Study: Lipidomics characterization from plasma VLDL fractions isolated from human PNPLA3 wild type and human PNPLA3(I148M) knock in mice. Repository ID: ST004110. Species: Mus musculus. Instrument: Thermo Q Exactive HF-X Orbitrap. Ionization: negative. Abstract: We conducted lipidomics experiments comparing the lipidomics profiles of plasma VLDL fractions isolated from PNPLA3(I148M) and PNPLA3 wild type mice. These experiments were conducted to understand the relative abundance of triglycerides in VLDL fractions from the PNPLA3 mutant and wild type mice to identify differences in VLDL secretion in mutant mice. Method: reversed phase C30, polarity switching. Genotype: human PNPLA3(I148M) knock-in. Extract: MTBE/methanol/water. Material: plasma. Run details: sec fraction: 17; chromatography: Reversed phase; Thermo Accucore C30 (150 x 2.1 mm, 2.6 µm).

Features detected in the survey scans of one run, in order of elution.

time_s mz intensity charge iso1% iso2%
1625 248.9974 7.8e4 - - -
1628 224.9534 7.0e4 - - -
1628 245.9891 5.2e4 - - -
1628 294.1796 4.9e4 - - -
1630 316.9485 7.1e4 - - -
1630 248.9390 6.5e4 - - -
1630 225.8973 6.0e4 - - -
1638 212.9648 6.7e4 - - -
1639 250.8475 9.6e4 - - -
1639 225.8975 8.6e4 - - -
1639 326.8659 6.7e4 - - -
1639 250.9810 6.0e4 - - -
1640 456.7977 5.7e4 - - -
1645 256.8813 7.5e4 - - -
1645 303.9145 6.6e4 - - -
1650 454.8000 5.5e4 - - -
1651 209.9266 5.1e4 - - -
1653 356.8882 4.8e4 - - -
1655 248.9494 7.7e4 - - -
1656 284.9430 5.4e4 - - -
1658 224.9549 6.5e4 - - -
1658 239.9030 5.4e4 - - -
1662 245.9891 5.4e4 - - -
1662 212.8954 5.3e4 - - -
1667 225.8972 9.8e4 - - -
1668 248.9449 9.8e4 - - -
1668 237.9306 5.2e4 - - -
1674 438.8079 5.6e4 - - -
1676 249.0063 1.2e5 - - -
1676 249.0402 8.8e4 - - -
1676 258.9164 6.5e4 - - -
1676 343.9953 5.7e4 - - -
1678 224.9510 8.4e4 - - -
1678 394.8911 5.6e4 - - -
1685 248.9539 1.8e5 - - -
1688 250.8475 5.1e4 - - -
1688 248.9495 9.8e4 - - -
1688 250.9808 6.4e4 - - -
1689 235.9332 5.1e4 - - -
1690 248.7303 6.6e4 - - -
1691 249.0067 1.5e5 - - -
1691 248.9452 1.1e5 - - -
1692 284.9431 5.2e4 - - -
1693 356.8882 5.9e4 - - -
1693 272.8990 4.7e4 - - -
1694 236.9295 9.2e4 - - -
1694 456.7976 6.1e4 - - -
1697 247.1053 4.8e4 - - -
1700 248.9449 1.2e5 - - -
1703 235.9192 5.9e4 - - -
1705 249.9639 5.4e4 - - -
1709 248.7303 7.2e4 - - -
1710 326.9039 5.5e4 - - -
1714 248.9494 1.0e5 - - -
1714 304.9146 6.1e4 - - -
1716 245.9890 4.9e4 - - -
1717 248.8288 4.9e4 - - -
1718 248.9973 1.3e5 - - -
1723 249.2137 4.8e4 - - -
1725 248.9495 1.1e5 - - -
1730 356.8890 5.8e4 - - -
1731 245.9891 4.9e4 - - -
